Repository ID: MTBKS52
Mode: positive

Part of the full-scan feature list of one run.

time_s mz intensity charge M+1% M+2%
885 576.537 1.9e1 - - -
885 658.635 1.1e1 - - -
885 146.983 1.0e1 - - -
885 101.508 1.7e1 - - -
885 102.094 7.8e0 - - -
886 648.655 1.6e1 - - -
886 490.440 1.2e1 - - -
886 616.572 1.2e1 - - -
886 136.020 6.1e0 - - -
887 102.130 1.4e1 - - -
887 634.619 1.2e1 - - -
887 113.514 5.1e0 - - -
887 141.985 3.4e1 - - -
887 311.258 3.1e1 - - -
887 613.230 5.5e0 - - -
888 223.994 3.2e1 - - -
888 534.506 1.8e1 - - -
888 466.448 1.3e1 - - -
888 492.456 1.3e1 - - -
889 541.192 2.2e1 - - -
889 494.476 2.0e1 - - -
889 468.465 1.7e1 - - -
889 624.660 1.7e1 - - -
889 650.652 1.4e1 - - -
889 313.916 1.1e1 - - -
889 282.923 8.1e0 - - -
889 533.494 5.1e0 - - -
890 138.987 1.5e1 - - -
890 642.587 1.3e1 - - -
890 433.238 1.1e1 - - -
890 604.584 2.1e1 - - -
890 144.983 2.0e1 - - -
890 567.567 7.3e0 - - -
891 539.192 4.5e1 - - -
891 448.256 3.4e1 - - -
891 284.914 3.4e1 - - -
891 496.496 2.1e1 - - -
891 537.208 1.2e1 - - -
891 610.621 2.0e1 - - -
891 576.543 1.7e1 - - -
891 270.602 1.0e1 - - -
891 927.238 9.1e0 - - -
891 136.018 7.1e0 - - -
892 113.962 9.8e0 - - -
892 601.542 6.1e0 - - -
892 271.096 1.6e1 - - -
892 114.018 1.2e1 - - -
892 616.610 1.1e1 - - -
892 545.490 1.0e1 - - -
892 146.988 7.1e0 - - -
892 102.091 6.8e0 - - -
892 167.993 6.8e0 - - -
893 311.265 4.1e1 - - -
893 270.098 3.5e1 - - -
893 142.991 2.9e1 - - -
893 550.531 2.1e1 - - -
893 453.800 1.2e1 - - -
893 532.493 1.2e1 - - -
893 270.102 3.7e1 - - -
893 541.198 2.5e1 - - -
893 183.963 1.2e1 - - -
893 185.990 1.0e1 - - -
894 506.476 1.4e1 - - -
894 628.593 1.3e1 - - -
894 513.534 8.1e0 - - -
894 147.955 7.1e0 - - -
895 245.886 4.1e1 - - -
895 538.536 2.4e1 - - -
895 554.568 1.9e1 - - -
895 618.597 1.6e1 - - -
895 546.497 1.5e1 - - -
895 114.014 1.4e1 - - -
895 555.452 6.1e0 - - -
895 483.276 1.8e1 - - -
895 540.213 1.5e1 - - -
895 282.907 1.0e1 - - -
896 564.558 2.6e1 1 40 -
896 241.894 2.5e1 - - -
896 506.252 1.9e1 - - -
896 521.492 1.3e1 - - -
897 510.496 2.1e1 - - -
897 620.618 2.1e1 - - -
897 506.483 2.0e1 - - -
897 138.984 2.3e1 - - -
897 156.998 1.5e1 - - -
898 141.961 3.6e1 - - -
898 660.634 1.4e1 - - -
898 103.962 1.1e1 - - -
898 183.958 8.1e0 - - -
898 726.697 6.1e0 - - -
898 186.982 3.9e1 - - -
898 223.991 3.7e1 - - -
898 311.260 3.1e1 - - -
898 113.966 1.4e1 - - -
898 680.136 5.1e0 - - -
899 144.982 3.2e1 - - -
899 536.522 3.0e1 - - -
899 478.453 1.3e1 - - -
899 113.520 1.3e1 - - -
899 101.965 1.1e1 - - -
899 634.618 2.7e1 - - -
899 590.563 2.1e1 - - -
899 313.910 1.5e1 - - -
899 112.084 1.3e1 - - -
899 572.516 1.2e1 - - -
900 574.529 1.8e1 - - -
900 631.616 8.1e0 - - -
900 228.205 5.4e0 - - -
900 558.498 1.7e1 - - -
901 578.573 3.1e1 - - -
901 241.885 2.5e1 - - -
901 532.487 1.4e1 - - -
901 600.557 1.4e1 - - -
901 102.507 1.4e1 - - -
901 246.890 1.3e1 - - -
901 587.535 1.1e1 - - -
901 178.994 1.1e1 - - -
901 215.891 9.1e0 - - -
901 467.294 9.1e0 - - -
901 534.507 2.7e1 - - -
901 494.479 2.2e1 - - -
901 568.583 1.8e1 - - -
901 494.820 1.0e1 - - -
901 716.704 9.1e0 - - -
902 595.593 1.4e1 - - -
902 663.671 1.3e1 - - -
902 114.079 5.3e0 - - -
902 604.578 2.2e1 - - -
902 596.614 2.0e1 - - -
902 630.595 1.5e1 - - -
902 563.551 1.4e1 - - -
902 578.198 1.2e1 - - -
902 215.894 9.9e0 - - -
902 589.553 9.1e0 - - -
903 538.537 2.3e1 - - -
903 156.994 1.5e1 - - -
903 183.972 1.4e1 - - -
903 628.588 1.3e1 - - -
903 561.529 1.2e1 - - -
903 634.625 2.3e1 - - -
903 581.595 1.5e1 - - -
903 506.252 1.3e1 - - -
903 113.517 1.3e1 - - -
903 102.093 1.2e1 - - -
903 497.500 1.2e1 - - -
903 182.192 1.1e1 - - -
903 637.308 1.1e1 - - -
904 101.966 1.6e1 - - -
904 581.583 1.4e1 - - -
904 617.591 1.2e1 - - -
904 113.969 1.7e1 - - -
904 124.969 1.2e1 - - -
904 547.509 1.2e1 - - -
904 112.092 1.0e1 - - -
905 541.198 2.7e1 - - -
905 524.514 3.3e1 - - -
905 520.495 2.8e1 - - -
905 662.656 2.3e1 - - -
905 554.560 2.2e1 - - -
905 224.993 1.4e1 - - -
905 285.915 1.0e1 - - -
906 223.993 4.5e1 - - -
906 496.487 3.0e1 - - -
906 609.616 2.0e1 - - -
906 639.123 1.4e1 - - -
906 562.540 2.8e1 - - -
906 582.593 2.4e1 - - -
906 630.598 1.7e1 - - -
906 492.465 1.6e1 - - -
906 540.196 9.1e0 - - -
906 178.998 8.1e0 - - -
907 620.621 3.0e1 - - -
907 512.526 2.4e1 - - -
907 690.682 1.6e1 - - -
907 666.691 1.2e1 - - -
907 142.994 4.2e1 - - -
907 110.019 2.8e1 - - -
907 540.540 2.8e1 - - -
907 146.978 2.7e1 - - -
907 576.550 2.7e1 - - -
907 110.959 1.2e1 - - -
907 182.189 9.1e0 - - -
908 592.585 3.2e1 - - -
908 522.509 3.1e1 - - -
908 508.491 3.0e1 - - -
908 580.587 2.9e1 - - -
908 614.547 2.1e1 - - -
908 102.130 2.0e1 - - -
908 102.510 1.1e1 - - -
908 637.297 1.0e1 - - -
908 111.277 1.0e1 - - -
908 519.470 9.1e0 - - -
908 564.546 3.1e1 - - -
908 100.960 2.6e1 - - -
908 546.515 2.5e1 - - -
908 539.544 2.4e1 - - -
908 137.971 1.2e1 - - -
908 102.086 9.7e0 - - -
909 536.524 4.1e1 - - -
909 566.577 3.5e1 - - -
